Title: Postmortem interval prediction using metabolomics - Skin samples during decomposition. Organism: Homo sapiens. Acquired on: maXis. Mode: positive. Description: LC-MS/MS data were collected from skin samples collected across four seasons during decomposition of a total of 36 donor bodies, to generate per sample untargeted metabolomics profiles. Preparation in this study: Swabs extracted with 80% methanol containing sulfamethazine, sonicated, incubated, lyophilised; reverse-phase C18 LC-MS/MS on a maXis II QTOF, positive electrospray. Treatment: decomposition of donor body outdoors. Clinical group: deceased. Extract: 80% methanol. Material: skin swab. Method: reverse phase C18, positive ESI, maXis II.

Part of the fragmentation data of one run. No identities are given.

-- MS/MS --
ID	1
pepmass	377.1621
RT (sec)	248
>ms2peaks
377.165:9999 357.259:7675 375.223:7597 360.256:7133 359.222:6664 260.163:5815 322.109:5737 127.146:5659
375.276:5580 211.100:5502 306.245:5502 285.132:5346 217.036:5195 149.062:5039 149.098:5039 190.072:5039
258.099:4960 327.134:4960 137.105:4882 260.049:4882 319.755:4807 193.126:4650 187.089:4572 239.116:4572
95.082:4497 198.106:4497 274.219:4497 357.297:4497

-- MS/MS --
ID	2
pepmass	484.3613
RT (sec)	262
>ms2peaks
484.362:9999 482.347:5873 295.223:1865 481.365:1159 481.334:871 464.357:745 172.132:738 466.348:721
482.267:721 296.231:705 284.218:698 312.253:676 298.235:597 356.242:530 312.221:525 293.217:515
468.299:508 311.219:488 278.206:480 370.264:460 294.229:453 212.167:443 329.214:443 310.247:416
467.359:384 465.310:376 292.229:366 280.227:364

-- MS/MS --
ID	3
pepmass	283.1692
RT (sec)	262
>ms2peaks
107.051:9999 281.134:3984 189.129:3432 97.098:3319 265.163:3098 145.090:2804 236.146:2693 249.164:2287
247.163:2250 265.211:2250 99.082:2176 226.113:2176 194.161:2103 263.195:2066 268.160:1992 163.153:1919
264.196:1919 274.231:1919 107.027:1882 224.992:1882 231.174:1882 185.119:1845 242.074:1845 125.001:1808
143.101:1771 111.114:1698 178.161:1659 178.136:1549

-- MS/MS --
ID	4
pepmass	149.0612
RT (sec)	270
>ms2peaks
149.062:9999 105.036:1230 104.988:585

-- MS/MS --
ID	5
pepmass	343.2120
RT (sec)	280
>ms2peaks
163.074:9999 208.131:4253 226.131:2658 227.133:1811 154.122:1722 341.213:1604 191.110:1496 325.181:1368
209.123:1299 164.078:1200 121.070:1152 109.101:1131 189.080:1092 211.102:1092 271.168:1092 192.102:1063
341.190:1063 173.107:1053 305.253:994 245.153:974 324.209:935 289.184:895 95.088:886 137.094:886
261.190:866 325.156:866 105.012:846 226.095:827

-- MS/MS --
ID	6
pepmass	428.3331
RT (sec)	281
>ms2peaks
242.210:9999 428.336:6176 196.202:1905 243.212:1804 426.264:1666 286.196:1489 426.225:1233 240.198:1020
293.215:983 314.230:886 240.176:790 426.328:774 193.117:603 227.130:518 413.248:507 104.105:502
175.098:481 184.140:449 409.310:449 166.171:411 296.170:395 186.152:390 392.282:390 236.175:379
171.105:368 299.214:368 148.039:352 118.084:347

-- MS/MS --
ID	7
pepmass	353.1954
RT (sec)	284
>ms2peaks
351.300:9999 351.212:7211 336.210:2474 95.091:1561 318.206:1494 171.110:1427 235.215:1371 263.209:1371
261.228:1260 240.114:1237 233.216:1204 235.129:1204 335.206:1171 259.170:1148 205.093:1048 247.167:892
333.195:836 295.228:825 165.132:803 334.297:803 131.080:792 168.104:781 264.225:769 192.138:736
226.148:736 122.059:724 292.257:724 202.091:713

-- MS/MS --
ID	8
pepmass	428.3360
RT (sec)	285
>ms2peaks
428.336:9999 286.202:7157 256.225:6884 242.215:3723 210.218:2553 240.197:2534 287.206:2095 413.254:1478
426.261:1382 296.233:1127 300.213:1118 408.349:1047 227.116:1003 426.300:995 242.191:968 188.088:880
286.144:862 426.339:828 243.092:774 163.113:722 410.310:713 203.182:704 257.219:695 254.202:678
210.168:660 193.121:651 273.170:651 197.208:643

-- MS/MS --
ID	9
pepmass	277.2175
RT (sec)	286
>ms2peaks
259.203:9999 95.087:9927 173.113:9711 165.134:8835 81.062:8613 163.144:7886 163.102:7226 241.191:7082
207.137:6500 107.084:6422 159.124:6131 275.198:6131 197.079:6059 108.085:5987 105.073:5840 133.106:5840
174.099:5693 223.156:5693 173.141:5621 147.083:5474 257.064:5183 231.148:5111 83.088:4891 93.074:4672
195.142:4672 97.091:4600 117.076:4600 191.129:4600

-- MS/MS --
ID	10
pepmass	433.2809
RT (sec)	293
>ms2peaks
433.282:9999 137.045:4499 415.256:3293 156.117:2280 293.213:1979 416.275:1846 316.216:1821 172.136:1774
431.264:1640 139.054:1532 276.206:1399 416.207:1110 387.266:1025 246.204:989 431.340:953 414.254:904
417.346:893 373.260:881 143.129:868 247.208:868 146.114:856 179.065:820 266.164:820 99.082:796
138.048:796 157.010:784 245.069:784 227.136:772

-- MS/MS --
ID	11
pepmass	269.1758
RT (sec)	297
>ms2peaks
251.188:9999 167.111:8027 215.092:7397 252.202:7318 95.081:6613 177.118:6455 159.116:5904 253.190:5825
161.132:5746 235.211:5195 239.160:5195 205.200:4958 109.080:4645 151.104:4645 151.155:4645 256.799:4645
178.133:4566 175.085:4407 96.867:4328 192.115:4251 116.104:4172 267.224:4172 119.071:4013 179.139:4013
215.186:4013 257.093:3936 232.174:3778 91.055:3463

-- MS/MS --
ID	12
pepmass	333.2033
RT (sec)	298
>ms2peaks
333.200:9999 149.060:1787 215.133:1017 169.127:442 317.213:442 198.119:388 278.222:371 173.110:357
105.034:269 150.059:262 142.089:259 155.148:252 255.122:245 299.146:245 173.157:238 303.256:235
171.098:231 107.085:228 197.096:228 93.061:225 276.201:225 298.212:225 169.004:214 233.231:214
129.077:211 189.111:208 286.253:201 203.120:197

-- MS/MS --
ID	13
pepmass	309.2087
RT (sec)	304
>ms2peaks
293.208:9999 309.212:9140 291.187:5644 307.198:3432 137.096:3091 289.178:2768 275.187:2597 290.205:2339
275.144:2038 184.131:1931 194.121:1931 185.131:1888 290.177:1866 121.101:1824 189.118:1803 307.154:1781
228.090:1695 291.135:1653 231.115:1609 254.079:1588 123.080:1545 191.108:1481 221.114:1459 234.175:1416
147.111:1395 243.115:1373 251.201:1352 177.136:1308

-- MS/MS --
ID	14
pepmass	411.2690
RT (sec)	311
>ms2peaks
411.272:9999 409.257:1410 392.280:390 409.168:283 305.166:228 337.233:186 295.224:182 275.204:175
102.048:164 363.273:164 111.076:160 209.199:158 394.346:158 98.067:156 220.067:153 262.180:151
187.035:149 319.247:147 322.212:147 242.176:145 168.141:143 290.213:143 402.790:143 170.187:140
289.184:140 365.197:138 393.356:138 383.261:136

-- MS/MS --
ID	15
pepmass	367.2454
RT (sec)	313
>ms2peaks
365.140:9999 367.245:6498 365.196:3191 293.213:1239 195.098:900 349.248:724 163.066:640 294.219:630
275.206:583 227.137:536 293.161:484 212.062:479 225.158:458 229.141:448 177.126:442 196.137:432
266.202:427 169.127:411 165.153:406 206.121:401 348.202:401 98.090:395 347.264:395 349.173:385
108.045:380 276.212:380 135.058:375 196.183:375

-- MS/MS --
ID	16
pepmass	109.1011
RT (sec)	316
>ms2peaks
109.101:9999 94.040:1065

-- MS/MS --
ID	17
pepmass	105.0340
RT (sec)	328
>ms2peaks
105.034:9999 77.438:232

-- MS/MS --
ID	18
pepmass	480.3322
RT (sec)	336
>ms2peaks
480.332:9999 284.228:2362 478.324:1669 462.318:1316 290.208:1302 308.223:1225 382.262:1214 463.308:1205
464.342:1012 172.132:976 477.315:868 310.229:838 293.210:713 381.239:619 277.221:612 292.212:609
291.197:555 179.109:532 275.203:471 189.113:451 326.231:444 111.084:417 224.159:410 477.283:404
309.230:380 383.226:380 211.138:373 282.187:370

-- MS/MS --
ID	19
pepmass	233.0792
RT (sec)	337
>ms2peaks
217.197:9999 121.095:3253 193.082:2831

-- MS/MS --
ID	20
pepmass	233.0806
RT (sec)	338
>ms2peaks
233.082:9999 119.088:580 149.133:580 99.082:531 151.112:475 91.055:461 175.130:433 217.154:426
191.074:391 120.988:377 217.178:356 109.096:293

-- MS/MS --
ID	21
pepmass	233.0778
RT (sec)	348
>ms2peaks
233.080:9999 216.187:601 215.179:461 122.156:445 93.070:375 231.213:375 121.098:359 169.063:289
205.206:289 109.099:273

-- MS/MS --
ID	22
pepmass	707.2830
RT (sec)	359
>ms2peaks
393.261:9999 365.134:4851 394.265:2671 363.216:1649 366.136:1170 411.271:792 281.136:732 364.193:606
705.494:546 395.267:457 411.238:457 364.225:396 395.236:388 317.209:363 353.205:338 704.423:326
337.100:316 335.211:281 293.216:280 704.462:277 319.230:275 412.271:256 705.402:227 367.130:213

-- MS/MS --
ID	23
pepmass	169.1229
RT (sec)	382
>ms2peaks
169.126:9999 125.068:1356 110.071:1130 101.098:1074 97.102:1017 125.094:715 109.101:678

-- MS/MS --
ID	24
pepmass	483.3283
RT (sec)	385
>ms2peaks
297.239:9999 189.112:9203 279.230:7841 293.215:6039 277.214:4912 295.230:4614 295.219:4292 294.214:3374
213.149:3200 195.143:2966 169.124:2951 311.219:2395 171.102:2282 481.332:2171 310.233:2158 177.124:1960
173.113:1948 365.235:1948 275.202:1936 464.298:1799 139.103:1712 280.239:1712 125.095:1687 480.337:1662
465.371:1476 170.117:1463 366.225:1427 463.310:1402

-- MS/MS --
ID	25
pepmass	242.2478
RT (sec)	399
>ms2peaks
242.248:9999 201.157:381 109.102:323 119.026:303 95.075:282 173.126:282 143.084:219 223.016:110
232.915:94

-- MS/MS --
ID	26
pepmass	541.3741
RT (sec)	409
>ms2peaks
523.368:9999 227.126:8608 245.140:4707 279.237:2666 189.115:2120 153.133:1985 524.368:1799 261.218:1770
521.380:1595 251.237:1507 539.405:1488 233.228:1478 209.119:1468 95.091:1459 297.241:1420 227.078:1304
177.111:1265 139.112:1255 538.328:1216 523.426:1206 122.101:1167 226.142:1050 354.275:1050 353.277:1041
131.082:1031 538.372:1021 259.148:1012 191.103:973

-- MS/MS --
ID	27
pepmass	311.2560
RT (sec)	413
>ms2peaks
311.253:9999 293.236:1444 293.219:1335 183.124:1108 277.214:1063 97.102:1044 291.194:1017 293.194:999
153.093:962 294.218:962 309.239:772 173.128:763 294.266:699 98.066:690 83.083:654 179.138:654
277.254:654 195.178:627 96.063:618 198.146:618 295.220:608 95.089:563 151.147:563 248.144:563
133.067:554 292.240:554 156.112:545 265.259:545

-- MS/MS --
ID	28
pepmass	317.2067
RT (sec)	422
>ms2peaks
317.207:9999 149.061:4589 150.062:878 281.246:419 299.208:382 255.240:333 256.229:276 273.145:244
208.082:240 239.233:236 150.027:232 173.077:232 152.065:228 138.128:203 121.106:183 193.153:183
176.102:175 263.214:171 262.234:163 307.177:163 293.023:146 241.190:138 315.214:138 227.123:130
297.242:114 300.783:114

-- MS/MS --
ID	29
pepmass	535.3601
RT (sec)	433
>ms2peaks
253.107:9999 207.137:7450 535.356:6738 533.350:4895 533.316:3720 267.153:3396 298.141:3176 208.146:2033
254.119:1310 532.353:1185 251.145:1153 266.134:1132 251.129:1048 279.203:954 291.201:922 237.107:912
177.091:849 422.293:828 238.187:818 252.132:818 532.464:818 165.082:807 515.379:796 145.026:786
125.069:776 268.161:755 165.103:744 309.211:734

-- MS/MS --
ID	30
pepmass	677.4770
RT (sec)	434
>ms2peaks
677.473:9999 365.130:3940 675.426:2778 337.102:2695 366.144:2347 675.483:1732 661.475:1355 658.456:1016
659.411:878 338.117:846 400.238:824 321.252:785 279.243:770 281.139:754 307.165:746 337.062:746
347.209:708 248.155:693 288.199:693 657.418:693 320.227:669 642.459:669 674.465:654 237.093:646
395.244:639 339.104:631 674.399:631 282.229:616

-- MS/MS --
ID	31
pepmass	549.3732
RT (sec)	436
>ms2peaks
549.372:9999 547.360:4455 546.405:2788 546.374:1482 547.312:1435 337.105:1306 532.386:833 277.222:591
547.222:571 229.141:550 164.066:489 293.214:489 321.278:489 221.059:478 263.236:478 265.186:453
303.155:453 319.220:453 220.181:427 249.107:411 531.354:406 547.260:406 163.075:381 233.086:370
271.155:370 273.139:370 421.359:365 546.276:360

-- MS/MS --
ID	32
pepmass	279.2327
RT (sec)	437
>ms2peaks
109.101:9999 107.089:7960 123.110:7756 137.135:7687 183.141:7617 163.117:7210 179.146:7210 277.218:7145
263.226:6802 97.108:6325 183.177:5852 111.084:5509 95.086:5375 247.234:5305 91.049:5101 147.107:4898
93.071:4763 121.085:4694 259.204:4627 170.147:4013 244.239:4013 97.062:3878 119.090:3878 165.133:3809
115.081:3742 163.139:3538 181.097:3468 181.128:3401

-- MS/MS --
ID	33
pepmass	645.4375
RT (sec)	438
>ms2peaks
333.241:9999 645.434:8842 337.103:7885 643.420:5385 195.102:3054 351.208:2666 221.112:2276 281.142:2256
334.208:2235 334.245:2081 251.124:2040 250.119:1902 247.134:1791 335.228:1742 317.209:1728 321.242:1706
349.194:1471 365.138:1437 319.224:1429 279.239:1380 295.223:1305 293.220:1117 643.522:1117 338.099:1048
95.086:1041 365.185:1027 212.148:999 642.431:986

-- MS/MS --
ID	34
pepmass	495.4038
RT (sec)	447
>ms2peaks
277.208:9999 295.232:5449 189.112:3950 296.237:3156 493.353:3103 279.203:2944 339.293:2751 323.265:2663
493.320:2221 165.130:2187 183.177:2046 145.101:2010 97.094:1993 186.147:1958 195.143:1835 355.282:1745
137.092:1676 105.065:1622 278.220:1587 213.117:1570 125.093:1551 184.181:1551 196.143:1517 285.257:1482
151.117:1446 368.241:1428 245.132:1376 297.239:1357

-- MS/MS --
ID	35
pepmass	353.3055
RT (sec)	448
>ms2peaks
335.302:9999 279.222:8094 336.304:7904 251.193:7715 253.177:7237 269.205:7237 332.244:6853 317.217:6664
155.153:6569 335.253:6569 256.228:6284 126.054:5521 155.143:5426 277.199:5332 141.116:5237 109.105:5142
123.109:5047 194.144:4857 313.292:4857 331.305:4857 95.088:4759 152.099:4664 351.230:4664 247.170:4569
191.144:4474 291.231:4474 296.298:4379 269.108:4284

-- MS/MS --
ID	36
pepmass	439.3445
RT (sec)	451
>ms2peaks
293.209:9999 338.270:6025 403.325:5360 339.282:5266 294.221:4729 340.280:4605 421.331:4383 173.164:4227
420.346:4130 267.225:4099 437.375:3721 278.255:3279 133.094:3122 423.362:2902 436.375:2870 307.223:2649
321.234:2649 299.260:2491 240.238:2429 280.240:2429 422.299:2398 241.192:2333 265.201:2333 199.114:2302
161.097:2240 376.301:2207 437.279:2207 98.076:2176

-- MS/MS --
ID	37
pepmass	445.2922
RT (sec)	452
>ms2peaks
301.215:9999 302.214:2125 443.314:1276 427.357:1066 443.281:994 443.343:754 259.031:617 167.066:611
425.363:605 181.111:545 167.051:479 428.387:473 334.241:461 347.205:455 149.134:449 307.253:419
407.320:419 389.180:407 302.073:395 154.125:371 232.174:371 275.170:371 183.099:359 442.347:353
342.242:347 223.757:335 180.014:329 211.100:329

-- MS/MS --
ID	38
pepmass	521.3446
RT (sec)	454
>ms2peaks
377.272:9999 521.339:3632 519.359:2296 378.270:2163 519.323:1992 277.217:1831 349.245:1584 295.237:1186
225.068:1034 275.194:939 518.291:844 242.103:759 295.172:759 139.086:749 113.068:740 325.271:731
163.110:712 223.133:702 225.185:693 280.224:683 377.200:683 261.252:674 387.185:664 143.140:655
270.164:655 293.239:655 229.145:645 297.256:635

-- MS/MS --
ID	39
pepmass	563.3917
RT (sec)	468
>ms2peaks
563.392:9999 207.138:9101 265.254:5205 283.263:3369 207.099:3220 298.139:3088 267.153:2968 251.127:1988
249.147:1365 284.269:1357 561.391:1005 247.245:859 208.142:832 409.259:778 268.157:714 165.088:707
375.288:686 529.490:627 266.251:591 281.137:572 177.163:563 547.523:504 252.129:473 561.455:423
560.445:393 97.106:369 299.138:369 199.169:355

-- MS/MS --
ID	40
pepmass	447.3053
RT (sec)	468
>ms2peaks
303.230:9999 445.371:1271 445.232:1014 167.066:853 304.217:685 308.223:649 135.120:601 431.351:580
445.311:465 303.148:445 127.104:439 254.205:424 401.296:408 427.337:403 85.080:392 152.109:382
275.206:377 359.309:377 109.011:345 276.190:345 177.126:340 405.319:340 321.240:335 195.093:330
381.334:330 181.156:314 194.155:314 317.294:309

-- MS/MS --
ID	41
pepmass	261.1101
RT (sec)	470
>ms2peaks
261.111:9999 165.165:787 245.220:590 219.200:522 169.154:348 192.164:280 203.181:265 211.202:136

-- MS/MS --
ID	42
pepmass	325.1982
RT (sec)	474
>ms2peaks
325.201:9999 265.261:1087 283.254:804 156.139:774 177.168:745 265.231:693 291.178:693 284.266:685
241.238:625 137.100:603 142.123:603 323.294:514 149.127:491 213.200:491 85.098:484 250.124:484
183.104:476 143.087:469 223.215:447 97.067:439 167.152:432 170.178:432 323.142:424 198.196:417
213.072:409 267.259:409 212.191:402 135.082:395

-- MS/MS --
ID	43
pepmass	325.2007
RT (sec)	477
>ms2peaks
325.197:9999 115.113:651 241.214:619 283.240:540 289.179:524 159.107:508 242.253:445 283.264:437
261.171:397 91.049:389 213.186:381 266.253:373 228.127:365 153.128:357 154.131:357 306.160:357
263.155:349 265.230:310 264.106:286 267.260:278 293.206:278 323.330:230 199.169:214 175.142:191

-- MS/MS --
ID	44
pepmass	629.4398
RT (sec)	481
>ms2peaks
629.435:9999 333.202:4006 627.437:3244 293.210:3115 335.218:1847 319.222:1708 207.104:1676 626.409:1535
320.235:1385 298.243:1192 306.202:999 318.215:859 160.115:827 177.087:827 332.174:827 626.487:827
293.277:816 351.228:816 277.233:806 307.205:806 311.227:806 510.443:806 263.236:795 237.147:784
243.231:773 611.478:773 125.112:762 364.223:752

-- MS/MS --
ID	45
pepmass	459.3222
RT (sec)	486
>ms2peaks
459.325:9999 94.075:904 226.154:761 423.373:704 123.072:695 457.378:676 385.346:647 207.151:619
177.158:571 202.101:552 216.140:552 227.102:542 235.161:542 221.187:504 228.205:495 247.203:495
457.293:495 457.340:495 251.164:476 123.120:466 263.175:466 246.151:457 430.288:457 263.227:428
275.189:428 201.168:419 125.085:399 167.080:362

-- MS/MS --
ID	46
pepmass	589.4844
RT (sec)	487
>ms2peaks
587.428:9999 291.192:3230 320.228:1258 587.339:1246 573.451:1012 275.204:934 207.136:898 319.222:821
298.127:761 177.143:671 292.192:611 295.227:593 305.193:593 182.151:581 209.162:569 311.220:557
477.388:557 266.149:545 290.189:545 277.168:539 463.361:539 158.108:485 289.295:479 250.124:473
229.196:467 251.118:461 99.073:455 208.137:455

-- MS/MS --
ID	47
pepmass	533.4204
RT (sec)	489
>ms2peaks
533.424:9999 531.377:2824 295.234:1894 241.200:1506 95.086:1167 231.177:1167 167.021:1133 277.156:1117
516.466:1117 93.065:1100 191.182:1083 133.101:1032 516.339:1032 303.269:1015 137.135:998 265.015:998
263.153:981 278.236:981 199.126:964 233.156:964 242.196:964 224.204:914 251.160:914 281.201:897
518.326:897 131.088:880 235.129:880 253.138:880

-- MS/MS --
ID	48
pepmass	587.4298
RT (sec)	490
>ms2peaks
291.190:9999 585.408:7701 319.223:5865 207.140:5813 277.218:4808 249.118:4289 585.442:4265 585.336:3463
288.184:3178 320.231:2947 293.220:2869 289.180:2843 305.143:2713 205.200:2635 291.112:2635 584.522:2558
227.175:2480 295.239:2480 411.383:2404 306.183:2378 247.210:2352 306.205:2352 126.094:2197 584.417:2171
294.218:2145 308.234:2067 552.440:2067 309.181:2015

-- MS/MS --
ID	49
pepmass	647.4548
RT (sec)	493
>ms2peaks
645.473:9999 647.454:6371 291.192:5336 335.184:2423 339.285:2372 337.111:1687 631.493:1626 644.491:1390
333.203:1299 319.185:1176 249.149:1155 382.190:1135 277.215:1104 631.457:1033 353.272:1022 351.214:971
645.364:961 292.194:920 629.490:920 347.271:879 351.182:859 258.194:848 337.278:828 366.237:828
207.098:818 279.228:818 630.492:818 627.451:798

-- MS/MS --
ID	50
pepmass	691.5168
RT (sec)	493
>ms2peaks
691.512:9999 689.497:4643 393.262:1399 688.496:1339 409.263:1077 689.383:759 167.102:575 337.098:526
428.231:526 409.208:521 394.271:481 98.038:427 379.324:372 394.213:372 225.135:367 421.264:367
109.091:357 265.222:357 225.110:347 338.058:342 376.283:342 386.216:342 411.251:342 375.295:337
185.113:332 247.171:332 445.179:332 512.256:332

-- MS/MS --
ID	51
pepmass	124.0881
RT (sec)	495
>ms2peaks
124.085:9999 123.095:1810 123.083:1466 124.174:977 124.237:603
